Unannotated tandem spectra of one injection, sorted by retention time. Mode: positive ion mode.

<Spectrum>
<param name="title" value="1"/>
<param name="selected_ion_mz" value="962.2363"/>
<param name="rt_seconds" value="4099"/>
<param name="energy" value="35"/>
<Mz>366.4328</Mz>
<rel_int>10000</rel_int>
</Spectrum>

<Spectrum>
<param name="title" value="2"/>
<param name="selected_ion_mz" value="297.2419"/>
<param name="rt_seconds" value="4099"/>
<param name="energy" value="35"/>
<Mz>161.0387 183.1292 185.1787 197.1057 225.1369 231.1120 237.0432 238.9771 255.0921 261.0861 279.1966</Mz>
<rel_int>446 290 242 322 606 244 519 533 289 579 10000</rel_int>
</Spectrum>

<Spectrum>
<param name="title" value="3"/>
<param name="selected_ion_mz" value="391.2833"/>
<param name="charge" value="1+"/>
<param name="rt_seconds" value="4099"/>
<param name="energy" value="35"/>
<Mz>147.0219 148.8501 150.0919 181.1770 220.9659 223.0708 226.2780 280.1478 321.1383 343.1147 374.3072</Mz>
<rel_int>862 3955 616 1969 923 3044 1725 1231 2776 10000 8188</rel_int>
</Spectrum>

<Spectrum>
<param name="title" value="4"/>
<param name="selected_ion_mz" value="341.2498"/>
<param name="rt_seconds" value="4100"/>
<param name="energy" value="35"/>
<Mz>135.1546 148.1496 223.1688 244.8863 253.0143 271.0836 286.8876 305.1613 311.0305 323.3976</Mz>
<rel_int>393 202 213 239 202 243 282 288 384 10000</rel_int>
</Spectrum>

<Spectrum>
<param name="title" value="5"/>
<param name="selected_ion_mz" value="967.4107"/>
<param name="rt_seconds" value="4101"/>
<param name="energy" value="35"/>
<Mz>935.6693</Mz>
<rel_int>10000</rel_int>
</Spectrum>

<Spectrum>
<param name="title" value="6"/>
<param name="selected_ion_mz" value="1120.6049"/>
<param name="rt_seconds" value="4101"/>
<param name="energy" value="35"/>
<Mz>903.1193</Mz>
<rel_int>10000</rel_int>
</Spectrum>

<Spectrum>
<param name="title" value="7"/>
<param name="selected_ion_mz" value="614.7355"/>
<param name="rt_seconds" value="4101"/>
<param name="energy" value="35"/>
<Mz>372.3705 377.2232 597.2066</Mz>
<rel_int>2844 4756 10000</rel_int>
</Spectrum>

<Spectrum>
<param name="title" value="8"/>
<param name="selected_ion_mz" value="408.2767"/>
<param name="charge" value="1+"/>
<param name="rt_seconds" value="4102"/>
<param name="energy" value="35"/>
<Mz>245.1444 259.2926 271.0288 285.3311 300.9721 337.0281 354.6832 359.3162 374.0418 374.7368 390.3036 391.1920</Mz>
<rel_int>2267 5806 2267 5562 5859 2002 1697 2566 1199 6084 10000 6841</rel_int>
</Spectrum>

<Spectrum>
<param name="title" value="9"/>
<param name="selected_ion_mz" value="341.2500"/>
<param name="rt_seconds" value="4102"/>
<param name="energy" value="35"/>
<Mz>107.1133 191.0520 267.1515 299.0853 323.3125</Mz>
<rel_int>284 672 827 645 10000</rel_int>
</Spectrum>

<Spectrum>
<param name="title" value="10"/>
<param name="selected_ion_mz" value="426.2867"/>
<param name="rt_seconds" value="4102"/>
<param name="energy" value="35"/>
<Mz>159.0984 187.0504 218.1107 310.7683 338.9245 368.1986 409.2159 417.3471</Mz>
<rel_int>9653 10000 2852 7920 2366 1677 4282 7544</rel_int>
</Spectrum>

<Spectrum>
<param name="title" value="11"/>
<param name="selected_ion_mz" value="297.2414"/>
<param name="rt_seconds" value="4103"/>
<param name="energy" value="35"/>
<Mz>122.9646 147.0359 179.0504 195.0497 212.9581 235.1231 239.2114 243.2364 251.1682 253.2193 254.9860 261.2289 279.1653 282.9902</Mz>
<rel_int>338 1404 309 481 959 594 2007 341 759 307 460 1083 10000 1414</rel_int>
</Spectrum>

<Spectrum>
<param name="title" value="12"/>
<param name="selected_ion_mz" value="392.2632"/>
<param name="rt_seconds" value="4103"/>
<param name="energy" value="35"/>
<Mz>147.0472 148.8356 150.1140 166.9313 181.9550 182.9642 206.8912 221.1965 291.8584 307.2864 325.4027 367.9552 374.9303</Mz>
<rel_int>1096 3169 6108 1832 2842 3354 2277 822 1132 4395 10000 6113 5859</rel_int>
</Spectrum>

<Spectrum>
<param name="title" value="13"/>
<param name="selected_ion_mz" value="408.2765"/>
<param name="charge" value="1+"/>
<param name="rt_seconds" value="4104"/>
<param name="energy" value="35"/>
<Mz>155.1517 259.1448 337.3434 348.2551 391.3910</Mz>
<rel_int>3940 4805 10000 9600 4309</rel_int>
</Spectrum>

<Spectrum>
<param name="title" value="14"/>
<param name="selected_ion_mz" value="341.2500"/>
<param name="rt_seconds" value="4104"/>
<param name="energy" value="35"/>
<Mz>125.1286 135.1539 145.0163 217.0609 229.1205 263.2731 285.1552 295.1850 323.2823</Mz>
<rel_int>541 384 372 313 332 622 953 332 10000</rel_int>
</Spectrum>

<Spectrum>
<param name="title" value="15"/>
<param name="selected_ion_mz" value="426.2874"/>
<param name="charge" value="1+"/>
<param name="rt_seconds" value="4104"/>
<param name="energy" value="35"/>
<Mz>217.1609 229.9604 245.2827 267.1891 274.0822 380.1159 408.4330 417.6899</Mz>
<rel_int>4106 936 1765 1338 2050 1852 10000 5176</rel_int>
</Spectrum>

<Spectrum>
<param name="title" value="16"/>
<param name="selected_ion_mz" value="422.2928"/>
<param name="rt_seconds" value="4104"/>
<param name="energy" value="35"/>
<Mz>189.2129 209.1802 228.2029 237.2361 245.1496 285.2826 355.2494 368.2403 379.9695 381.2365 391.0080 403.8477 405.3749</Mz>
<rel_int>4763 1362 3459 3013 1653 1953 4976 1804 7329 5615 6489 10000 1802</rel_int>
</Spectrum>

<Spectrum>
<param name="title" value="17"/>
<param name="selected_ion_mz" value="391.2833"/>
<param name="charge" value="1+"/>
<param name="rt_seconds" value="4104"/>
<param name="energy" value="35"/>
<Mz>129.0450 148.9851 190.8725 211.0264 243.0767 263.9818 279.8921 292.3083 325.0316 334.0628 335.3716 343.1364 346.2823 375.1600</Mz>
<rel_int>1837 9365 2847 980 1588 3135 3101 1260 1087 2084 2094 10000 1307 835</rel_int>
</Spectrum>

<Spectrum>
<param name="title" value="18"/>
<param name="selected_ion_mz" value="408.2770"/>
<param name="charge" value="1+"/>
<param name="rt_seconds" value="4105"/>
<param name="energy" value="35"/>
<Mz>133.0425 197.1142 243.2751 311.3035 337.2636 345.2735 358.9814 367.4292</Mz>
<rel_int>4568 4360 4448 4695 2440 4729 2559 10000</rel_int>
</Spectrum>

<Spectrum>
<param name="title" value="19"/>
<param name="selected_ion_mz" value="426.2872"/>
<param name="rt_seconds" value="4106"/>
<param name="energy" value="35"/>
<Mz>148.8851 195.1417 196.9855 241.9330 250.1428 256.3025 332.1474 336.0028 366.4502 391.0046 408.1920 409.1347 418.3701</Mz>
<rel_int>2130 1885 1874 2568 1210 1929 1683 2537 1479 3550 5957 10000 3760</rel_int>
</Spectrum>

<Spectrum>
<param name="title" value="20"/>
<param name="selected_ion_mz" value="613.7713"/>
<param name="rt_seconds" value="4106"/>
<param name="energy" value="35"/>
<Mz>330.9865 425.0502 441.3548 509.3103 553.4395 575.8312</Mz>
<rel_int>6484 8042 6514 5757 9492 10000</rel_int>
</Spectrum>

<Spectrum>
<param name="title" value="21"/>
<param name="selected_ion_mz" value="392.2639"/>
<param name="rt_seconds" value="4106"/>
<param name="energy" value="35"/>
<Mz>138.9929 148.9030 149.9886 167.0054 178.8697 201.0196 234.0794 239.0974 248.0721 259.8952 280.1196 320.3369 339.1796 342.9279</Mz>
<rel_int>2302 10000 4524 3845 2776 2379 1028 3406 2461 930 3264 1024 2028 1426</rel_int>
</Spectrum>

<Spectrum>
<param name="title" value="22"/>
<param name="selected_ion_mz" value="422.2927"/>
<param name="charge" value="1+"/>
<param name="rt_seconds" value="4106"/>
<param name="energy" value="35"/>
<Mz>183.1292 261.2542 281.1111 285.1709 325.4046 351.1759 386.8602 391.4706 404.2312</Mz>
<rel_int>4045 2056 5889 3171 1514 2642 1010 3057 10000</rel_int>
</Spectrum>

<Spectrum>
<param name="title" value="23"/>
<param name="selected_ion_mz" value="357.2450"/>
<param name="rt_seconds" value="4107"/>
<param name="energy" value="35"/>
<Mz>159.1565 181.2046 213.1816 230.9715 313.2843 321.3756 339.3115 340.2371 348.1995</Mz>
<rel_int>327 352 703 525 318 514 10000 291 584</rel_int>
</Spectrum>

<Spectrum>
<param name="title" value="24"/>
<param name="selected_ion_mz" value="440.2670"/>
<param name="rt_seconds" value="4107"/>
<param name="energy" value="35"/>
<Mz>213.0168 306.9316 351.3379 365.9388 367.1588 387.1209 391.6906 403.8954 410.3735 422.1743</Mz>
<rel_int>3352 3562 8364 2426 3865 3994 4644 8398 4312 10000</rel_int>
</Spectrum>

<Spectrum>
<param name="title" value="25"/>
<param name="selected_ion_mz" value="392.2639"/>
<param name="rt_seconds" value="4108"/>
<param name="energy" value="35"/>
<Mz>148.8156 165.1221 167.1443 233.1484 278.1935 279.1454 280.1181 298.8270 351.0985 374.2208 375.2965 384.2885</Mz>
<rel_int>5068 3145 2932 1691 3120 1149 10000 3298 4744 4016 5645 3142</rel_int>
</Spectrum>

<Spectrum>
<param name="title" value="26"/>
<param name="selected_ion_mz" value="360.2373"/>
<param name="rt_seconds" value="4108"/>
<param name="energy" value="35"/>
<Mz>205.1627 233.2065 277.3235 311.3245 316.2430 324.3522 325.3988 342.4183</Mz>
<rel_int>6025 1606 1432 1638 1541 4282 3462 10000</rel_int>
</Spectrum>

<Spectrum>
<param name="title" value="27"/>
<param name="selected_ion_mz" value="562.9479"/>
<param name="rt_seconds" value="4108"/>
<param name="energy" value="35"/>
<Mz>513.1263 525.9691 545.0980</Mz>
<rel_int>10000 4109 9360</rel_int>
</Spectrum>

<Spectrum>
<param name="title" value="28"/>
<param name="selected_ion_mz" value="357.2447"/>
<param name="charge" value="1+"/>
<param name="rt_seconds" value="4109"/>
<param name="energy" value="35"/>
<Mz>213.0835 217.0234 241.1651 245.2532 297.1526 321.3394 339.3237</Mz>
<rel_int>424 646 949 392 302 790 10000</rel_int>
</Spectrum>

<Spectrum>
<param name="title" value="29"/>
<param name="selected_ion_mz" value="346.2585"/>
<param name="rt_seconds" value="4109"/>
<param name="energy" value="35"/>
<Mz>142.8336 155.0606 161.0274 211.2545 233.0804 275.1696 286.2780 310.1666 315.1898 328.1439 328.9417</Mz>
<rel_int>1969 6567 1471 1226 2559 1858 5181 10000 9043 5728 2074</rel_int>
</Spectrum>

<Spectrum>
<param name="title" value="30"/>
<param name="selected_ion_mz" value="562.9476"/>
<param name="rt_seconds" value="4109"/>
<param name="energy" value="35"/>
<Mz>357.1860 458.5766 499.2101</Mz>
<rel_int>10000 3286 8789</rel_int>
</Spectrum>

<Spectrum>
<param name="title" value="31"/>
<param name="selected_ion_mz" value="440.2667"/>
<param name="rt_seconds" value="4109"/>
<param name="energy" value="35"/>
<Mz>161.0992 195.2222 261.0665 267.2410 357.3415 385.3672 386.7256 387.3288 397.2032 405.3071 422.2397</Mz>
<rel_int>622 387 1530 701 1392 505 1008 881 1039 3381 10000</rel_int>
</Spectrum>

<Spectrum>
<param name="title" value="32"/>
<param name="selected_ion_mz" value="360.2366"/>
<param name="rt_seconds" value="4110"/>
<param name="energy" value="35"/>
<Mz>108.9950 154.9022 183.1543 200.0070 221.1529 235.1928 247.2652 251.1313 252.0126 258.9787 289.1361 311.0334 324.9758 343.2712</Mz>
<rel_int>7280 5181 3008 5947 2345 4468 10000 3308 6436 3186 3481 4531 8452 8271</rel_int>
</Spectrum>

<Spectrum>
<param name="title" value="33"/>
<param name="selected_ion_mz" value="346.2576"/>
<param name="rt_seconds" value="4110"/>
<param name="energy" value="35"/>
<Mz>122.9803 185.1483 195.2361 216.9356 261.1196 297.3480 301.2460 328.0545 329.2722</Mz>
<rel_int>2136 1964 2566 2432 3823 2423 1493 6914 10000</rel_int>
</Spectrum>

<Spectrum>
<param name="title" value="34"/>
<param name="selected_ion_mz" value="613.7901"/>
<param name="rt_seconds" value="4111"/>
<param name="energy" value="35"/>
<Mz>330.7241 455.0392 508.1943 586.0362</Mz>
<rel_int>3926 2241 1725 10000</rel_int>
</Spectrum>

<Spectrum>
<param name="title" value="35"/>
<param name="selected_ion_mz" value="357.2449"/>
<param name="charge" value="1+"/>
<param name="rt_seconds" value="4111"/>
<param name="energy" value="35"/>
<Mz>163.0621 213.1248 226.9183 263.2882 311.1429 321.3264 338.3762 339.3635</Mz>
<rel_int>274 541 248 220 512 1494 1022 10000</rel_int>
</Spectrum>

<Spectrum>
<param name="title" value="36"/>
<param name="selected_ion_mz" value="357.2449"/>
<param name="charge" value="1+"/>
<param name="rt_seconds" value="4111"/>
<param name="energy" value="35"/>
<Mz>121.1207 149.0053 187.0511 214.0157 234.7536 291.1524 323.2671 341.3165</Mz>
<rel_int>720 533 616 617 836 898 2834 10000</rel_int>
</Spectrum>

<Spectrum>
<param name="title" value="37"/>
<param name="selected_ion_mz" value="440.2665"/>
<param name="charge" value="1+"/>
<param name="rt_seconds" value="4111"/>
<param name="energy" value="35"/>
<Mz>175.1798 185.0941 209.9380 234.9249 265.3333 366.0004 381.4317 403.8635 409.2097 422.0356 422.9543</Mz>
<rel_int>3960 2075 2861 4646 3179 2062 10000 3438 6475 2859 6670</rel_int>
</Spectrum>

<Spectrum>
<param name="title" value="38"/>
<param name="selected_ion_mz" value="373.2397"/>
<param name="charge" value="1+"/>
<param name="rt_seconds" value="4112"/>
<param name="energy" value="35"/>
<Mz>201.1606 281.1329 329.1506 337.2255 339.6529 355.1912</Mz>
<rel_int>501 459 1875 4282 539 10000</rel_int>
</Spectrum>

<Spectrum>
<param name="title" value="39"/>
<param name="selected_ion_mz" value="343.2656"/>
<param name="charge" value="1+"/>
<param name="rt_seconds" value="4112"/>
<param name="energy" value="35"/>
<Mz>157.0842 194.9924 225.2373 238.2662 269.2538 293.9980 296.7775 325.2479 326.1521</Mz>
<rel_int>641 293 580 327 620 706 1632 10000 251</rel_int>
</Spectrum>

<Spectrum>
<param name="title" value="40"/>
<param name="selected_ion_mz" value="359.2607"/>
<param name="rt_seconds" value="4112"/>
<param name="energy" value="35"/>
<Mz>233.1445 251.0930 271.0735 283.0096 312.8871 315.1218 323.1771 326.3566 341.2630</Mz>
<rel_int>1077 3279 779 414 770 681 2786 1328 10000</rel_int>
</Spectrum>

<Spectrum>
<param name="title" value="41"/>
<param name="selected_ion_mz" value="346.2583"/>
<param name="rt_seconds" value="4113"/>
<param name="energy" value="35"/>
<Mz>197.1935 197.9783 275.3410 293.2626 296.9262 305.0505 311.3528 327.9321 336.8358</Mz>
<rel_int>3230 1174 1479 2581 2029 3293 2366 1500 10000</rel_int>
</Spectrum>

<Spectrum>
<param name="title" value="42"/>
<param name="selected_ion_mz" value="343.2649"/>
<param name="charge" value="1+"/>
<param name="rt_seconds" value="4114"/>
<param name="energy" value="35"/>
<Mz>123.0171 229.0757 247.1119 309.8932 325.3552</Mz>
<rel_int>371 818 213 213 10000</rel_int>
</Spectrum>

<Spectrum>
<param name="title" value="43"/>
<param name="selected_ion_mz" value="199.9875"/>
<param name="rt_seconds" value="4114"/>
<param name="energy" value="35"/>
<Mz>158.9277</Mz>
<rel_int>10000</rel_int>
</Spectrum>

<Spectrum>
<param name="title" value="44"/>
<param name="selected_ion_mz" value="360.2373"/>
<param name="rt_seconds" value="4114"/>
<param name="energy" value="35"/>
<Mz>151.0210 152.8626 191.7855 192.9795 225.1167 233.2051 237.7902 271.2910 275.0671 283.1199 289.0186 325.0475 327.3691 342.4010</Mz>
<rel_int>1626 2686 2181 2642 1674 1672 2686 1625 1630 3540 2147 2961 3665 10000</rel_int>
</Spectrum>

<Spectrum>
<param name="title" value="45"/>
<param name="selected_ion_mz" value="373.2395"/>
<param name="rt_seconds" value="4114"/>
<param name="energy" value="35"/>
<Mz>281.2997 295.7641 315.4340 354.6245 355.5562</Mz>
<rel_int>10000 6357 7905 4197 3840</rel_int>
</Spectrum>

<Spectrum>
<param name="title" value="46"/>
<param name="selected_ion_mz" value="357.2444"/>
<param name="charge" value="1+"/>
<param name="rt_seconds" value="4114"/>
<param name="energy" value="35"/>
<Mz>168.9884 247.8640 251.1687 313.2256 323.2816 328.1571 331.8557 341.2068 342.1370</Mz>
<rel_int>226 526 978 591 989 1476 262 10000 204</rel_int>
</Spectrum>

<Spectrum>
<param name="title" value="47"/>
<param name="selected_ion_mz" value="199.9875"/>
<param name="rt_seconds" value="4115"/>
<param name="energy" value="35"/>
<Mz>83.9962 158.8755 163.1615</Mz>
<rel_int>356 10000 260</rel_int>
</Spectrum>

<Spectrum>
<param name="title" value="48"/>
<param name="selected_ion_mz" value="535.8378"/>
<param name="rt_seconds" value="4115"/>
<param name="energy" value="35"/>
<Mz>486.1104 518.3931</Mz>
<rel_int>6655 10000</rel_int>
</Spectrum>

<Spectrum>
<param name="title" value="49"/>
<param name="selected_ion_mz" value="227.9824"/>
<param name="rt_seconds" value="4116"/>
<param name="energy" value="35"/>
<Mz>186.8728 192.6510 210.5846</Mz>
<rel_int>10000 344 469</rel_int>
</Spectrum>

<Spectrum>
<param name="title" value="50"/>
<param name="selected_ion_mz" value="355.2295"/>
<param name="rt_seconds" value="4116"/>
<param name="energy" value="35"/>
<Mz>221.2682 223.0260 224.1012 242.0771 243.1787 266.0307 311.0620 313.7990 331.8171 337.2490 346.3139</Mz>
<rel_int>232 711 728 325 378 1063 454 5737 376 10000 919</rel_int>
</Spectrum>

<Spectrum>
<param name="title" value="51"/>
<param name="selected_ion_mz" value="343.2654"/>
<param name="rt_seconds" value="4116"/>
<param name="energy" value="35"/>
<Mz>124.9633 211.0410 243.1962 281.1676 282.8987 307.2949 312.1919 325.2322</Mz>
<rel_int>239 223 214 235 235 414 270 10000</rel_int>
</Spectrum>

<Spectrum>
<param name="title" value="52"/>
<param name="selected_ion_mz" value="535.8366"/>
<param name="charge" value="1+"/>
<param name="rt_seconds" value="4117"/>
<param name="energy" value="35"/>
<Mz>311.8899 312.6567 508.2427</Mz>
<rel_int>9170 4778 10000</rel_int>
</Spectrum>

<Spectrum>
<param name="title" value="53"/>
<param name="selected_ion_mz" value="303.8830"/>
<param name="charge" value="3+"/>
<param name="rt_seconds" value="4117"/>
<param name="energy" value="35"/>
<Mz>218.7970 250.1678 262.2925 262.9232 280.7680 283.2837 292.0291</Mz>
<rel_int>368 240 858 10000 1191 1689 970</rel_int>
</Spectrum>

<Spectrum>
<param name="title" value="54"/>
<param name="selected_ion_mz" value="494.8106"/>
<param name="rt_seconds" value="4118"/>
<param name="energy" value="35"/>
<Mz>347.0265 451.2644 454.0102 471.3420 472.0361 477.3515</Mz>
<rel_int>342 222 10000 1489 486 527</rel_int>
</Spectrum>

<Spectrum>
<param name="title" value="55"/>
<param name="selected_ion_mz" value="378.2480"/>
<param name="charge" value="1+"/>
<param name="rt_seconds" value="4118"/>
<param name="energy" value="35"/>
<Mz>116.9873 172.9364 181.1378 182.9884 211.0970 220.0539 242.9659 281.9869 288.7535 321.9775 334.2057 343.2385 360.1518 360.9830</Mz>
<rel_int>1818 1484 3962 1567 1633 1876 2281 2184 1649 3931 6245 5459 10000 4001</rel_int>
</Spectrum>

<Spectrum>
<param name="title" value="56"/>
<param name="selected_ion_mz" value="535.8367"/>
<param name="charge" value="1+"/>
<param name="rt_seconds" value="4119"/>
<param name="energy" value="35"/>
<Mz>266.0865 352.3839 391.2754 424.0446 516.9680 518.3549 521.4105</Mz>
<rel_int>2263 3196 1761 4194 5938 4629 10000</rel_int>
</Spectrum>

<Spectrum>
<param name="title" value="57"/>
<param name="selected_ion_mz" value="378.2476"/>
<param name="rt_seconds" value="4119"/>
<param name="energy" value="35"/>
<Mz>140.9012 153.0475 163.1077 187.1424 205.0081 217.0630 231.2280 247.2639 309.1070 341.8373 345.0766 356.7183 359.9575 360.6734</Mz>
<rel_int>4651 3240 2393 1164 1984 2002 2910 2656 1337 914 2886 2852 10000 6841</rel_int>
</Spectrum>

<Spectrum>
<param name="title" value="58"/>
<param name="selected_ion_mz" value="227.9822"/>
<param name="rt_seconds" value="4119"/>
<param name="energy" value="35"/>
<Mz>135.0455 137.1649 184.1502 186.9630</Mz>
<rel_int>1553 2008 2712 10000</rel_int>
</Spectrum>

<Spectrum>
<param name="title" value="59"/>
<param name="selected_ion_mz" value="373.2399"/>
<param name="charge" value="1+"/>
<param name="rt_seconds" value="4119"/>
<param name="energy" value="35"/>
<Mz>173.0624 259.1174 279.3130 281.2014 315.2355 327.3240 332.3067 338.2141 339.3174 345.3774 355.3244 362.3037</Mz>
<rel_int>681 388 412 550 551 576 620 388 919 434 10000 937</rel_int>
</Spectrum>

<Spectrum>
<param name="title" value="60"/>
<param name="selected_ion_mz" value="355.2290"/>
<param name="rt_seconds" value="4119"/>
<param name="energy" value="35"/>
<Mz>175.1301 309.2055 319.3418 337.2834</Mz>
<rel_int>263 603 312 10000</rel_int>
</Spectrum>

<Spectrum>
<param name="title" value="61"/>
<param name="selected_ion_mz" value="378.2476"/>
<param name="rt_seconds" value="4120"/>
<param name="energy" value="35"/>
<Mz>155.0227 161.1816 171.0538 283.0067 289.3185 342.8160 360.1284</Mz>
<rel_int>2495 2109 1528 5527 1819 8564 10000</rel_int>
</Spectrum>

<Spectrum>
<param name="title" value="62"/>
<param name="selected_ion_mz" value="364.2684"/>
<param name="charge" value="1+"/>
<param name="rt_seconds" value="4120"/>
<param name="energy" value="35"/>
<Mz>112.8650 135.0496 141.0211 157.0318 244.2132 315.2440 323.1559 346.1316 346.8045 354.8039</Mz>
<rel_int>2306 1200 4771 972 1500 3018 1202 10000 2079 967</rel_int>
</Spectrum>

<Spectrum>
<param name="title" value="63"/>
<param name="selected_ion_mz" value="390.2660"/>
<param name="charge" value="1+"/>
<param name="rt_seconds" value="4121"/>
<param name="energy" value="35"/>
<Mz>201.0317 211.1179 289.8702 341.3478 355.1711 358.9708 372.0108 373.2648</Mz>
<rel_int>1638 1324 1000 8511 10000 7573 4080 8911</rel_int>
</Spectrum>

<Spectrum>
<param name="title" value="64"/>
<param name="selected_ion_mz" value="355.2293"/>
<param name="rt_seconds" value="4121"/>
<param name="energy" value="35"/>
<Mz>118.9818 147.0159 207.0920 221.1125 260.9924 263.0620 297.1497 310.1738 313.3917 314.0829 327.3661 331.4089 337.2667</Mz>
<rel_int>349 412 788 523 708 761 417 351 1118 1390 270 716 10000</rel_int>
</Spectrum>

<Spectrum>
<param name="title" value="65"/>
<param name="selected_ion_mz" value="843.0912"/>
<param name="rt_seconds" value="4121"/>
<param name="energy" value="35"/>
<Mz>373.2152</Mz>
<rel_int>10000</rel_int>
</Spectrum>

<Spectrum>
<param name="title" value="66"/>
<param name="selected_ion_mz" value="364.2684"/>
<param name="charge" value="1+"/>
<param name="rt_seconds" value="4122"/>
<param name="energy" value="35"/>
<Mz>208.1307 219.2499 246.8311 287.0599 301.3233 333.2726 346.4188 347.1849</Mz>
<rel_int>1774 10000 3096 3733 1923 1628 3091 6030</rel_int>
</Spectrum>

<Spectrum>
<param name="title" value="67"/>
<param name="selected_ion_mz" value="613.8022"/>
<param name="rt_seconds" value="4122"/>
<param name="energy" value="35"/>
<Mz>306.5117 397.2718 572.1931 578.2581</Mz>
<rel_int>2059 10000 6724 8613</rel_int>
</Spectrum>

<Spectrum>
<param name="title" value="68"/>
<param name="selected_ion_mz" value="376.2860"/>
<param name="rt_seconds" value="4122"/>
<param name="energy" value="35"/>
<Mz>113.0142 133.1512 225.1121 282.1836 317.3699 320.1162 340.8308 358.9121</Mz>
<rel_int>10000 1678 2598 1365 3982 9370 3682 8159</rel_int>
</Spectrum>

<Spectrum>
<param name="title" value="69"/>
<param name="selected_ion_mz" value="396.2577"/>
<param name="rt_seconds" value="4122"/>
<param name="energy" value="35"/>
<Mz>283.1630 360.9119 374.1922 378.3702</Mz>
<rel_int>5200 1232 2277 10000</rel_int>
</Spectrum>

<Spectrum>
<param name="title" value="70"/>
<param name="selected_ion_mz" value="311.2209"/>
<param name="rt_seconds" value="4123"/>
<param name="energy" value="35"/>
<Mz>97.0322 134.9861 159.0595 174.9210 207.1999 213.1245 257.1870 270.1353 293.2139 294.3012</Mz>
<rel_int>211 278 653 274 343 254 393 388 10000 260</rel_int>
</Spectrum>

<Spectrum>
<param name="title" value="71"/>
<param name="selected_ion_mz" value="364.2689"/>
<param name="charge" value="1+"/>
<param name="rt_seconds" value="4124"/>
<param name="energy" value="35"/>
<Mz>109.0747 123.1221 124.8893 145.0723 151.0509 156.1375 190.8848 244.2162 277.0122 311.2666 318.1019 333.1995 346.1472 347.2372</Mz>
<rel_int>2690 4778 3669 1658 2166 1914 6509 5991 5225 4070 2776 4714 10000 4753</rel_int>
</Spectrum>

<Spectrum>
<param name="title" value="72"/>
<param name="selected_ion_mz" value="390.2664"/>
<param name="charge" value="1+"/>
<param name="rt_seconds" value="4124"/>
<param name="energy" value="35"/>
<Mz>141.0347 270.7051 296.2583 318.9922 323.0760 341.3578 355.2980 359.1159 372.2580 373.1109</Mz>
<rel_int>675 781 1556 729 992 10000 4041 2910 2742 7124</rel_int>
</Spectrum>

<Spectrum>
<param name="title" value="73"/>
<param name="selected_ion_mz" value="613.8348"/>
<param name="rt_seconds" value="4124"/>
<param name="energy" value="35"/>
<Mz>279.0396 367.4356 415.2565 444.4911 455.2956 595.1068</Mz>
<rel_int>2488 6367 6577 7104 10000 6353</rel_int>
</Spectrum>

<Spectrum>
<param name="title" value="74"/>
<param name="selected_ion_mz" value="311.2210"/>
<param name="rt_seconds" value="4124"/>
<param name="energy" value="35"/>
<Mz>104.9983 125.1452 175.1217 199.1265 217.0648 227.1401 250.2424 255.2598 265.1335 268.9345 275.1203 283.3342 292.1797 293.1985</Mz>
<rel_int>275 262 275 359 376 222 240 473 352 438 567 255 275 10000</rel_int>
</Spectrum>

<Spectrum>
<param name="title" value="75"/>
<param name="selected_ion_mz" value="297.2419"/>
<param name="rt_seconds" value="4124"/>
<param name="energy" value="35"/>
<Mz>168.9795 170.8371 211.0401 261.1976 270.1412 279.1702</Mz>
<rel_int>396 217 343 587 544 10000</rel_int>
</Spectrum>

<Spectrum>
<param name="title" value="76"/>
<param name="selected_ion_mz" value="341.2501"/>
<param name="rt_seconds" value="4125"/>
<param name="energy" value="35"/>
<Mz>121.0894 189.0623 192.9817 245.0766 283.1266 305.2557 323.3473 324.3075</Mz>
<rel_int>226 305 224 393 366 683 10000 269</rel_int>
</Spectrum>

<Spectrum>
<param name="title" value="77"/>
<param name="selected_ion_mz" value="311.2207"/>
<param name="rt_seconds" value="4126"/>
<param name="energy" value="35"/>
<Mz>122.9452 130.9649 144.9347 152.0547 180.9005 204.9936 253.1903 265.1859 275.3018 283.1447 293.3434</Mz>
<rel_int>611 1027 605 264 1780 972 667 209 2190 551 10000</rel_int>
</Spectrum>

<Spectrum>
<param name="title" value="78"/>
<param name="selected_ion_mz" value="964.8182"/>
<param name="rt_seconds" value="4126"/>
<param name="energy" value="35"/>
<Mz>539.9731 879.2578 907.2589</Mz>
<rel_int>2883 4692 10000</rel_int>
</Spectrum>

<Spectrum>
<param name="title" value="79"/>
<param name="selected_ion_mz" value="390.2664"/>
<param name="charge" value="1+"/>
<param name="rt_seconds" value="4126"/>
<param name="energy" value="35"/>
<Mz>167.1091 236.8596 327.0587 337.0760 341.1791 346.0949 355.1582 358.2212 359.1692 368.9776 371.9860 373.2524</Mz>
<rel_int>950 659 952 815 3748 661 10000 366 925 452 575 1242</rel_int>
</Spectrum>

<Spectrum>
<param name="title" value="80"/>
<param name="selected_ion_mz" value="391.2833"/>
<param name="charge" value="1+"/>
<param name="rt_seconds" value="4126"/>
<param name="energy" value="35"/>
<Mz>121.0684 131.0713 148.9685 150.9756 163.0297 197.0104 260.8652 261.9384 279.2707 320.3475</Mz>
<rel_int>2837 4150 4727 5801 8296 3591 10000 5610 5479 5269</rel_int>
</Spectrum>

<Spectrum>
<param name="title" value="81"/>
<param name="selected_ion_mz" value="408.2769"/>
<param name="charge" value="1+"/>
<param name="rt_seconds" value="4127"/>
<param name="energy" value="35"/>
<Mz>202.9760 210.9744 257.2492 291.1018 309.0350 337.0094 345.3530 366.7018 373.2115 376.4657 381.3121 389.9688 391.0019 398.2571</Mz>
<rel_int>1692 2297 693 1693 1544 1810 1190 2922 6929 1129 1105 10000 5498 938</rel_int>
</Spectrum>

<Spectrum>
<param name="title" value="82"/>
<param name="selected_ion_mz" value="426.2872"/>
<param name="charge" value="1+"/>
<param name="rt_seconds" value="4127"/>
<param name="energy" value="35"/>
<Mz>159.0950 197.0288 204.8669 261.0586 303.0900 339.2386 349.9939 385.2810 391.0643 408.2277 409.0596</Mz>
<rel_int>1713 1869 3396 3552 1415 1707 6318 2974 10000 6909 7119</rel_int>
</Spectrum>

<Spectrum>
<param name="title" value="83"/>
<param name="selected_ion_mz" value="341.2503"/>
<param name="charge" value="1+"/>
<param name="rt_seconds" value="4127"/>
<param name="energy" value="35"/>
<Mz>121.0850 135.0549 145.0256 173.1479 253.0710 280.1483 299.7533 305.2056 323.2202 323.8671</Mz>
<rel_int>342 835 417 514 493 206 355 333 10000 760</rel_int>
</Spectrum>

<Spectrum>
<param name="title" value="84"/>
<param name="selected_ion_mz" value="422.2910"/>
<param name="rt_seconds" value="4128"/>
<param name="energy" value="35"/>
<Mz>147.0846 171.0443 192.1409 224.8348 252.0768 265.2813 277.1774 279.0533 281.2530 283.2789 285.2351 337.1755 373.0873 404.9640</Mz>
<rel_int>1475 2581 1134 2162 1564 4197 1985 968 1627 1732 2937 2006 3037 10000</rel_int>
</Spectrum>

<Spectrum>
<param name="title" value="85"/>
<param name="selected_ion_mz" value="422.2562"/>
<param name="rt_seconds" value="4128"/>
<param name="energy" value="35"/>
<Mz>192.1013 213.2456 223.2589 271.2260 279.3457 297.0637 305.1308 311.1419 337.3061 355.2789 377.4210 387.1651 404.1441 405.2745</Mz>
<rel_int>1882 1769 2428 1746 3220 4275 1703 3799 5811 2832 1622 3516 10000 7729</rel_int>
</Spectrum>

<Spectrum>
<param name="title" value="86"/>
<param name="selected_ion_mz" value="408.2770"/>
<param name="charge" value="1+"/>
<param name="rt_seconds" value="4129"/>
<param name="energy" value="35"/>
<Mz>201.2535 271.2686 291.9895 337.2911 341.2000 356.7733 359.3726 372.3176 373.4153 390.4755 391.1593</Mz>
<rel_int>2725 3206 2827 1648 7720 1162 3579 909 1943 10000 6206</rel_int>
</Spectrum>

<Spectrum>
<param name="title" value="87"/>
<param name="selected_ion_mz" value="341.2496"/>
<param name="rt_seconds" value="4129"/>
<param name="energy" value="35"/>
<Mz>126.9319 135.1381 147.1713 160.9398 169.0469 173.2165 191.0505 211.1883 247.2737 259.0457 283.1461 309.3865 322.8099</Mz>
<rel_int>7476 2120 3335 2303 5093 2515 2300 6743 1946 2832 10000 3909 9019</rel_int>
</Spectrum>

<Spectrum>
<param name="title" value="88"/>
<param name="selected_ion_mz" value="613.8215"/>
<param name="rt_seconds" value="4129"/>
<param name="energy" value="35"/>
<Mz>223.0564 325.3578 386.1309 455.4800 483.4542 491.4482 536.5269 540.3125 552.1216 595.5950 596.4517</Mz>
<rel_int>5044 4236 8018 3831 5181 8823 4783 2812 5454 10000 3142</rel_int>
</Spectrum>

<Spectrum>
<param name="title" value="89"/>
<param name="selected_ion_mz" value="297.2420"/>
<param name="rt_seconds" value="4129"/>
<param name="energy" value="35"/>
<Mz>150.9355 153.1363 158.1612 175.1213 182.9710 220.0602 224.8622 239.0441 241.2690 255.0281 261.2336 277.1458 279.1691 280.2017</Mz>
<rel_int>760 637 483 316 284 476 524 953 387 1448 1083 284 10000 529</rel_int>
</Spectrum>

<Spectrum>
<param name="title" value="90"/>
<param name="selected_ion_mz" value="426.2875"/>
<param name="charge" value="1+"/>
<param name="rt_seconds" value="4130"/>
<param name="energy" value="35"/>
<Mz>239.3301 337.2711 407.4237</Mz>
<rel_int>3733 10000 4871</rel_int>
</Spectrum>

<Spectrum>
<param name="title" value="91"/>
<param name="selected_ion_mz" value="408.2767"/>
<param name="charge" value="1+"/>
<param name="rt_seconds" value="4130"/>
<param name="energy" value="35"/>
<Mz>133.1370 257.2303 285.1155 287.0644 320.9781 327.3897 373.2509 387.8440 391.2398</Mz>
<rel_int>1935 3867 2671 1895 3833 4412 9292 10000 6597</rel_int>
</Spectrum>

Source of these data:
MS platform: LTQ-FT (Thermo Fisher Scientific)
Sample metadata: blank injection
Data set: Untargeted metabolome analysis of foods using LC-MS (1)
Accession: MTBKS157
